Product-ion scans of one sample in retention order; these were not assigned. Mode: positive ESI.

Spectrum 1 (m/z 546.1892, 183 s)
403.0954 100
404.0970 26
385.0858 11
126.0903 7
405.0938 7
546.1851 3
83.0839 3
386.0902 2
340.0591 1
481.2553 1
406.0988 1
344.0643 1
110.0703 1
194.1179 1

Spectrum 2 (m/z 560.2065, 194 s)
403.0961 100
404.0970 32
385.0835 12
405.0960 7
120.0818 4
129.1036 4
126.0903 4
136.0730 3
202.1254 3
86.0956 3
229.1501 3
230.1113 2
325.1875 2
374.1700 2
373.1766 2
416.1483 2
540.2843 2
279.0977 2
558.2592 2
343.0769 2
558.1915 2
110.0691 2
231.1205 2
163.0850 2
148.1077 2
329.1852 2

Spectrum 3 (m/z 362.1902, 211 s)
201.0458 100
166.0764 71
362.1906 51
206.1165 32
203.0412 31
202.0487 27
180.1026 26
167.0786 20
165.0707 17
235.1418 17

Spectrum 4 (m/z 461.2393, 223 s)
180.1004 100
181.1041 11
157.0603 11
458.2910 9
414.2990 8
459.2924 7
139.0478 6
126.0898 3
415.3053 3
158.0629 2
150.0885 2
305.1866 2
120.0791 2
127.0904 2
166.0880 2
321.1039 2
130.0854 1
182.1033 1
396.2900 1
97.0380 1
168.1006 1
336.2283 1

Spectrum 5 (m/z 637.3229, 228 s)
344.1720 100
637.3239 37
343.1638 32
345.1750 20
469.2563 18
512.2388 12
470.2592 6
513.2430 4
346.1775 3
468.2508 2
329.1484 1
180.1014 1
271.1412 1

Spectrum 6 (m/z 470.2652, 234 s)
345.1803 100
470.2639 59
346.1835 26
166.0846 10
156.0742 10
126.0909 10
301.1543 8
347.1840 6
180.1008 5
285.1573 5
272.1512 5
110.0698 5
344.1712 3
303.1695 3
178.0845 3
83.0855 2
86.0957 2
167.0915 2
468.3087 2
199.1778 2
243.0829 2
422.2973 2
286.1617 2
194.1144 2
124.0765 2
302.1578 1
327.1639 1
271.1396 1
168.1022 1
194.0767 1
208.0934 1
120.0807 1
330.1589 1
348.1897 1
374.2431 1
122.0937 1

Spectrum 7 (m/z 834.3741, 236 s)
180.1007 100
305.1847 14
181.1038 12
530.1949 12
531.1979 5
306.1881 3
532.1991 1
126.0898 1
834.3822 1

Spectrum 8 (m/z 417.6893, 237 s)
294.1344 100
180.1006 32
295.1421 18
120.0824 11
83.0854 10
291.1292 7
181.1028 7
373.1283 6
126.0909 6
207.1206 5
223.0825 5

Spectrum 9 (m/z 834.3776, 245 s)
180.1007 100
305.1848 14
530.1947 12
181.1036 12
531.1988 4
306.1882 3
834.3715 2
532.1982 2
303.1696 1

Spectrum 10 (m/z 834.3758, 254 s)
180.1008 100
530.1956 19
181.1042 11
305.1850 10
531.1977 6
306.1885 2
532.1963 2
126.0903 1

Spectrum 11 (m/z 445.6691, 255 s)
430.3304 100
180.1000 30
273.2201 25
224.0883 17
431.3356 13
255.2103 11
161.1312 10
383.2945 9
223.0842 7
128.0694 7
225.0899 7
196.0758 4
274.2247 3
412.3213 3
158.0824 3
156.0981 3
147.1124 2
181.1014 2
168.1010 2
163.1126 2
275.1492 2
117.0696 2
222.0797 2
197.0806 2
276.1011 2
126.0926 2
253.0979 2
305.0594 2
156.0813 2
183.0720 2

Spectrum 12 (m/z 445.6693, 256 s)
430.3305 100
273.2188 35
255.2068 20
431.3349 17
224.0882 16
180.1008 15
161.1322 14
223.0879 11
165.0932 8
181.1058 7
412.3203 7
383.2883 6
173.0641 6
168.0997 5
108.0818 5
136.1115 5
215.1766 5
121.1003 5
411.2690 4
225.0908 4
100.0762 4
443.2158 4
151.0409 4
274.2206 4
279.0998 4
295.1216 4
135.1141 4
155.0849 4
344.1767 4
267.1064 4

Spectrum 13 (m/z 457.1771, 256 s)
180.1006 100
181.1034 20
443.0621 20
425.0528 8
121.0884 8
206.0492 7
237.0525 6
219.0459 5
331.1307 5
168.1009 5
142.9399 4
255.0654 4
444.0781 4
138.0900 4
207.0954 3
126.0887 3
156.0744 3
150.0915 3
120.0788 3
301.1559 3
302.1121 3
416.2747 2
349.1428 2
147.1136 2
417.1776 2
454.2243 2

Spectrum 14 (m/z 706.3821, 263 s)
706.3801 100
581.2948 20
595.3539 10
582.3005 9
289.1219 9
439.1835 9
644.0104 8
180.1002 6
703.3797 6
456.2149 5
470.2689 4
343.1602 4
596.3665 4
137.0985 4
589.3142 3
400.2184 3
690.3800 3
418.2363 3
562.2937 3
372.2234 3
347.1589 3
402.1902 3
455.1906 3

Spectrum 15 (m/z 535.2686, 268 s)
410.1856 100
535.2708 54
411.1897 48
293.1284 47
409.1765 32
533.3022 16
180.0964 14
207.0960 10
377.1552 9
515.3439 8
333.1220 7
533.3803 7
533.3470 7
247.1195 6
533.2527 6
121.1032 5

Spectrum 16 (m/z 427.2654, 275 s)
427.2658 100
180.1010 5
147.1187 5
255.1383 4
109.1003 4
355.2333 4

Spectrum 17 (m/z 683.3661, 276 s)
266.1011 100
194.1166 43
303.1689 34
204.1004 20
319.1998 19
268.1154 17
267.1042 16
391.1873 16
220.0947 12
250.1068 11
293.1845 9
168.1010 9
192.0993 9
304.1707 8
470.2602 7
631.3425 7
375.1877 7
595.3503 6
176.1062 6
180.0984 6
222.1089 5
320.2049 5
345.1803 5
357.1836 5
232.0971 5
471.2703 5
195.1182 5
329.1830 4
178.0842 4
546.2574 4
393.1968 4
248.0926 4
126.0909 3
392.1868 3
301.1894 3
333.1890 3

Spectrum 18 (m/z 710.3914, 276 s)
585.3073 100
343.1659 83
586.3102 47
180.1016 23
344.1670 21
456.2498 18
468.2451 16
331.1671 14
595.3428 14
458.2057 13
708.3785 11
460.2230 11
418.2348 9
415.1856 9
593.3301 9
707.3708 9
587.3173 8
583.2896 8
584.2892 8
315.1698 8
404.2201 7
416.1937 7
596.3403 7
303.1702 5
405.2186 5
166.0853 5
469.2637 5
418.1368 4

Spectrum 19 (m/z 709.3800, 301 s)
292.1172 100
595.3483 65
470.2660 33
596.3513 20
417.2019 17
293.1222 17
471.2732 10
345.1822 8
597.3582 7
418.2028 5
168.1007 4
294.1254 4
593.3362 3
291.1346 2
246.1120 2
295.1298 2
72.0816 2
346.1852 2
126.0901 2
264.1242 2
366.8799 2
343.1473 2
206.0766 1
274.1026 1
275.1142 1

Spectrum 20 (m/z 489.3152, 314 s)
489.3180 100
161.1324 3
487.2976 3
123.0793 3
241.1902 3
93.0696 2
147.1143 2
213.1646 2
304.1465 2
121.0996 2
149.1341 1
159.1145 1

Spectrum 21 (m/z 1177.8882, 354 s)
357.2784 100
358.2814 46
375.2885 32
785.5932 26
786.5966 14
339.2675 11
376.2920 8
359.2844 6
767.5825 5
787.6005 4
393.2990 4
768.5867 3
340.2707 3
195.1369 1
243.2096 1
321.2570 1
357.8154 1
215.1782 1
377.2947 1

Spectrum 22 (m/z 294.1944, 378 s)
131.0003 100
257.1410 53
239.1304 50
275.1505 50
149.0112 42
223.0480 22
112.9888 15
95.0839 12
112.0272 11
258.1453 9
100.9909 8
240.1307 8
103.0223 7
276.1554 6
257.2061 5
98.9729 5
82.9797 5
81.0681 5
86.9760 4
167.0219 4
67.0551 4
201.1811 4
84.0142 3

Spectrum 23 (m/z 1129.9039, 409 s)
359.2939 100
360.2972 26
341.2832 14
323.2728 5
342.2866 4
361.3001 3
195.1368 3
149.1314 3
249.1837 3
209.1526 3
263.1995 3
163.1469 3
223.1683 2
245.2253 2
169.1213 2
177.1624 2
191.1783 2
237.1836 2
699.5718 2
277.2155 2
735.5925 2
135.1157 2
205.1940 1
181.1212 1
753.6028 1
151.1468 1
324.2758 1
235.1683 1
231.2098 1
137.1311 1

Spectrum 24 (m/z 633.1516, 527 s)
633.1504 100
357.0675 3
223.0610 2
358.0731 2
356.0690 2
225.0567 2
355.0687 2
300.0578 2
343.0191 2
281.0466 1
266.9927 1
268.9991 1
361.0283 1
329.2390 1
301.0581 1
184.8888 1
299.0598 1
149.0446 1
374.0936 1
341.0211 1

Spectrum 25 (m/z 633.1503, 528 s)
633.1503 100
357.0649 7
355.0670 4
300.0665 2
356.0722 2
299.0645 2
225.0582 2
224.0661 2
287.0065 2
301.0564 2
358.0688 1
285.0045 1
149.0442 1
283.0433 1
343.0166 1
361.0267 1
360.0251 1
374.0918 1
359.0320 1
184.8898 1
268.9937 1
373.0948 1
431.0808 1
266.9971 1
227.0430 1
288.0082 1
223.0592 1
329.2474 1

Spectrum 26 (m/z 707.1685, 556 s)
707.1694 100
299.0580 2
357.0682 2
282.0545 2
223.0622 2
356.0657 2
431.0954 1
285.0099 1
360.0258 1
301.0570 1
361.0180 1
430.0872 1
342.0220 1
373.0998 1
429.0852 1
362.0207 1
207.0302 1
343.0157 1
355.0697 1

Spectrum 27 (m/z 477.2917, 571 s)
253.0404 100
309.1048 60
365.1657 34
254.0452 20
184.8880 17
310.1068 15
147.1151 13
366.1669 9
327.1110 9
271.0509 9
91.0507 7
177.0108 6
307.1034 5
242.8428 5

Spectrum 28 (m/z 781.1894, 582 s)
781.1898 100
356.0709 4
357.0693 2
342.7714 2
355.0707 2
371.1009 2
283.0465 2
223.0663 2
287.0035 1
285.0111 1
184.8848 1
301.0548 1
284.8167 1
343.0136 1
224.0695 1
430.0882 1
281.0467 1
218.9181 1
372.1016 1
286.0121 1
400.7309 1
302.0604 1
358.0699 1
266.9982 1
341.0116 1
359.0281 1

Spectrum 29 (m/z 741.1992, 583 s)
299.0615 100
281.0481 77
359.0275 67
149.0438 57
341.0163 51
221.0833 38
415.0358 37
147.0647 34
239.0927 30
355.0685 28
300.0601 27
360.0295 24
282.0510 23
301.0614 22
225.0416 22
416.0381 21
285.0098 19
429.0920 18
342.0176 18
207.0336 17
344.9714 16
167.0535 15
283.0480 15
430.0896 14
343.0161 13
73.0468 12
417.0324 12
326.9661 11
356.0703 11
151.0382 10
240.0940 8
342.7784 8
357.0723 7
227.0412 6
226.9568 6
148.0670 6

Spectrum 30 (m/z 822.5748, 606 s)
822.5669 100
226.9514 5
467.3116 3

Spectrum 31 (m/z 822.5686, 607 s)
822.5678 100
256.8219 4
216.9212 3
226.9513 3
206.8896 3

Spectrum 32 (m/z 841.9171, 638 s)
841.9141 100
226.9515 6
216.9202 5

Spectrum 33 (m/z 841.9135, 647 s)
841.9119 100
226.9516 15
216.9217 8
158.9624 5
799.2074 4
128.9510 4

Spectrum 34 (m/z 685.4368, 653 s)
685.4363 100

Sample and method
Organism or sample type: Homo sapiens
Instrument: maXis
Preparation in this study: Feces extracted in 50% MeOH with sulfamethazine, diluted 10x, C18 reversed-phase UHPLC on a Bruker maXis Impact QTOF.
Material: feces
Method: C18 RP-UHPLC, Bruker maXis Impact
Extract: 50% methanol
Treatment: no buffer
Clinical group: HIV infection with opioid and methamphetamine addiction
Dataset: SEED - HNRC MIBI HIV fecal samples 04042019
